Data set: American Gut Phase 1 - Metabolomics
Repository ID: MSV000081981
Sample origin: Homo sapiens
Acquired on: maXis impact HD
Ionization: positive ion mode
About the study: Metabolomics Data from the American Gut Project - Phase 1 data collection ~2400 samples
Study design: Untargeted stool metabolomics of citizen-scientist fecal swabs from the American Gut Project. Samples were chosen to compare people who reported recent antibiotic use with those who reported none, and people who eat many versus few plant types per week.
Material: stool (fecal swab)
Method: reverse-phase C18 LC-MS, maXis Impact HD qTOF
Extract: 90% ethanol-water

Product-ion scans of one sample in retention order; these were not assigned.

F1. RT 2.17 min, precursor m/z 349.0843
Product m/z | 159.0339 | 163.0356 | 177.0455 | 189.0412 | 203.0541 | 207.0498 | 219.0537 | 221.0689 | 250.0531 | 251.0806 | 265.0634 | 291.0792 | 347.0908 | 349.0850
INTENSITY | 4 | 3 | 3 | 3 | 4 | 3 | 3 | 10 | 3 | 5 | 3 | 8 | 3 | 100

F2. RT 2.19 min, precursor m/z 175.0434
Product m/z | 86.0981 | 93.0725 | 113.0354 | 117.0375 | 120.0258 | 126.0417 | 133.0332 | 135.0468 | 137.0335 | 146.0418 | 151.0240 | 155.0471 | 163.0292 | 175.0436
INTENSITY | 1 | 1 | 1 | 2 | 2 | 10 | 7 | 2 | 1 | 22 | 1 | 22 | 2 | 100

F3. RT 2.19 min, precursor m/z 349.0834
Product m/z | 159.0334 | 177.0454 | 179.0219 | 189.0435 | 195.0599 | 203.0610 | 221.0686 | 233.0681 | 239.0812 | 265.0604 | 265.0894 | 266.0645 | 291.0726 | 349.0837
INTENSITY | 4 | 6 | 2 | 2 | 3 | 5 | 12 | 4 | 3 | 3 | 3 | 2 | 10 | 100

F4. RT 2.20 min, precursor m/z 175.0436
Product m/z | 107.0166 | 113.0349 | 117.0378 | 126.0433 | 132.9805 | 133.0318 | 142.0340 | 146.0180 | 146.0412 | 151.0256 | 155.0457 | 158.9952 | 161.0437 | 175.0440
INTENSITY | 2 | 2 | 1 | 8 | 2 | 7 | 2 | 1 | 19 | 2 | 31 | 2 | 2 | 100

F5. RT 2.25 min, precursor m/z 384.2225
Product m/z | 97.0773 | 129.1039 | 130.0862 | 142.0174 | 172.0980 | 198.0788 | 203.1451 | 205.0618 | 252.0997 | 307.1626 | 328.1466 | 366.2156 | 367.1786 | 384.2212
INTENSITY | 5 | 5 | 5 | 4 | 4 | 4 | 4 | 4 | 5 | 9 | 4 | 4 | 11 | 100

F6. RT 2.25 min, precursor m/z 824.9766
Product m/z | 126.0537 | 128.0699 | 138.0537 | 168.0654 | 170.0789 | 188.0924 | 189.0985 | 204.0839 | 218.0615 | 405.1517 | 421.1423 | 608.2309 | 609.2332 | 650.2392
INTENSITY | 19 | 34 | 31 | 37 | 74 | 100 | 16 | 17 | 25 | 15 | 20 | 21 | 14 | 23

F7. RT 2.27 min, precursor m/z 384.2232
Product m/z | 103.0394 | 153.0630 | 198.1276 | 225.9426 | 246.1910 | 260.0769 | 263.9481 | 284.0981 | 329.1571 | 337.1680 | 349.2235 | 367.1441 | 367.1871 | 384.2202
INTENSITY | 8 | 7 | 7 | 9 | 8 | 7 | 7 | 9 | 7 | 10 | 8 | 9 | 14 | 100

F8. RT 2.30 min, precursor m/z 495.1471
Product m/z | 128.0551 | 158.1157 | 162.0911 | 195.0242 | 218.1213 | 243.0310 | 324.0057 | 361.0697 | 365.1414 | 375.2070 | 492.1898 | 493.1946 | 493.2337 | 495.1473
INTENSITY | 7 | 7 | 8 | 7 | 6 | 8 | 8 | 6 | 7 | 9 | 10 | 12 | 12 | 100

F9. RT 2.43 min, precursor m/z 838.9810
Product m/z | 126.0574 | 128.0734 | 138.0566 | 168.0681 | 170.0825 | 188.0907 | 189.0909 | 210.0754 | 218.0643 | 405.1523 | 421.1421 | 433.1846 | 608.2369 | 650.2360
INTENSITY | 15 | 25 | 19 | 26 | 66 | 100 | 12 | 27 | 26 | 14 | 20 | 14 | 24 | 35

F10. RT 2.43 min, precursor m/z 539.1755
Product m/z | 267.1127 | 305.1219 | 307.1110 | 325.1352 | 341.1457 | 371.0169 | 376.1522 | 377.1129 | 419.2295 | 427.6740 | 437.2219 | 493.0726 | 537.2454 | 539.1728
INTENSITY | 7 | 6 | 5 | 7 | 6 | 7 | 6 | 6 | 8 | 8 | 7 | 5 | 8 | 100

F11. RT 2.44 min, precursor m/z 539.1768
Product m/z | 128.0698 | 129.1000 | 167.0750 | 200.9777 | 220.0980 | 289.0552 | 325.1186 | 338.1747 | 357.0334 | 375.1879 | 378.1751 | 419.2231 | 438.2418 | 539.1742
INTENSITY | 8 | 7 | 11 | 6 | 10 | 7 | 9 | 7 | 7 | 8 | 7 | 8 | 9 | 100

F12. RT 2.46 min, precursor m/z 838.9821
Product m/z | 109.0301 | 126.0521 | 128.0676 | 138.0541 | 146.0788 | 150.0542 | 168.0663 | 170.0798 | 182.0452 | 188.0912 | 218.0664 | 219.0728 | 405.1504 | 651.2385
INTENSITY | 8 | 8 | 23 | 20 | 9 | 10 | 19 | 40 | 10 | 100 | 11 | 8 | 13 | 10

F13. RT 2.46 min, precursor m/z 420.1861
Product m/z | 127.1489 | 160.0496 | 215.0724 | 221.0524 | 239.0932 | 244.1404 | 257.1007 | 258.1165 | 290.0744 | 361.1385 | 362.1821 | 401.1881 | 418.2354 | 420.1851
INTENSITY | 4 | 4 | 5 | 6 | 4 | 4 | 4 | 4 | 4 | 4 | 8 | 5 | 8 | 100

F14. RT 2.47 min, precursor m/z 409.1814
Product m/z | 114.1020 | 152.9598 | 156.0142 | 190.1042 | 231.0877 | 248.0951 | 256.0624 | 257.1019 | 274.0259 | 319.1367 | 320.1366 | 335.3909 | 407.1875 | 409.1828
INTENSITY | 2 | 2 | 2 | 3 | 3 | 2 | 2 | 3 | 2 | 5 | 4 | 3 | 100 | 53

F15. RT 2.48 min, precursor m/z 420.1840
Product m/z | 79.0557 | 90.0653 | 99.9856 | 174.0009 | 212.8725 | 213.0789 | 232.0485 | 268.0356 | 302.9654 | 354.7588 | 357.1350 | 366.9784 | 378.1602 | 420.1832
INTENSITY | 6 | 5 | 6 | 6 | 6 | 6 | 6 | 6 | 5 | 7 | 5 | 6 | 5 | 100

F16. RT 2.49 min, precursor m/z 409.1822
Product m/z | 349.1818 | 407.1882 | 409.1858
INTENSITY | 9 | 100 | 12

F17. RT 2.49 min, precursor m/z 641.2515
Product m/z | 89.0592 | 131.0674 | 133.0840 | 134.0876 | 156.0116 | 177.1112 | 271.0323 | 283.1715 | 321.1335 | 327.2059 | 371.2252 | 372.2268 | 435.2045 | 503.5039
INTENSITY | 10 | 3 | 22 | 4 | 11 | 7 | 13 | 3 | 2 | 3 | 100 | 13 | 2 | 2

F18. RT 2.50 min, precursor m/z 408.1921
Product m/z | 349.1830 | 350.1856 | 408.1920
INTENSITY | 57 | 9 | 100

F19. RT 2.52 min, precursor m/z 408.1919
Product m/z | 349.1822 | 350.1865 | 408.1921
INTENSITY | 56 | 11 | 100

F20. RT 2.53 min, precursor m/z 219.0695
Product m/z | 126.0436 | 133.0333 | 139.0521 | 146.0413 | 148.0566 | 155.0455 | 159.0460 | 161.0636 | 163.0279 | 168.0528 | 181.0648 | 190.0676 | 207.0539 | 219.0700
INTENSITY | 10 | 4 | 10 | 11 | 5 | 10 | 3 | 10 | 3 | 35 | 7 | 45 | 6 | 100

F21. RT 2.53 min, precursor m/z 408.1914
Product m/z | 349.1833 | 350.1857 | 408.1910
INTENSITY | 52 | 6 | 100

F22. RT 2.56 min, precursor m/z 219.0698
Product m/z | 117.0371 | 126.0453 | 139.0504 | 145.0185 | 146.0412 | 148.0582 | 155.0452 | 159.0469 | 161.0640 | 168.0543 | 177.0463 | 181.0637 | 190.0662 | 219.0694
INTENSITY | 3 | 5 | 8 | 2 | 15 | 4 | 13 | 4 | 15 | 28 | 3 | 6 | 25 | 100

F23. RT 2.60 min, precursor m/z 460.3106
Product m/z | 133.0823 | 145.1001 | 170.1034 | 177.1118 | 271.2022 | 320.1427 | 415.2192 | 415.2574 | 416.2480 | 425.1974 | 425.2325 | 442.2238 | 446.1190 | 460.3099
INTENSITY | 43 | 14 | 15 | 42 | 15 | 26 | 16 | 73 | 17 | 13 | 15 | 14 | 14 | 100

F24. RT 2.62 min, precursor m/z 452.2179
Product m/z | 393.2088 | 394.2124 | 395.2148 | 452.2176
INTENSITY | 65 | 11 | 3 | 100

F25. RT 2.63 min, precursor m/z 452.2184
Product m/z | 393.2093 | 394.2121 | 452.2181
INTENSITY | 62 | 9 | 100

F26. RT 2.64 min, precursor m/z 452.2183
Product m/z | 393.2098 | 394.2122 | 452.2183
INTENSITY | 56 | 9 | 100

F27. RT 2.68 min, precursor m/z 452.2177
Product m/z | 393.2091 | 394.2093 | 395.2097 | 452.2166
INTENSITY | 71 | 15 | 3 | 100

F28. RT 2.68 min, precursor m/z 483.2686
Product m/z | 481.1637 | 481.2617 | 483.2676
INTENSITY | 10 | 100 | 4

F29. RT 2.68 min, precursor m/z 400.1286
Product m/z | 103.0370 | 147.0631 | 191.0907 | 270.0997 | 297.1480 | 298.0956 | 299.1062 | 313.1172 | 326.0920 | 341.1158 | 342.1165 | 343.1242 | 381.1863 | 400.1275
INTENSITY | 9 | 3 | 4 | 6 | 4 | 13 | 3 | 6 | 24 | 100 | 29 | 4 | 3 | 68

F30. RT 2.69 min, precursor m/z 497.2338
Product m/z | 79.0541 | 86.0340 | 86.0972 | 167.0825 | 181.0948 | 205.0124 | 244.1337 | 263.0188 | 329.1735 | 439.1224 | 451.2047 | 453.1312 | 495.2403 | 497.2365
INTENSITY | 2 | 3 | 3 | 3 | 3 | 3 | 2 | 4 | 2 | 5 | 3 | 4 | 82 | 100
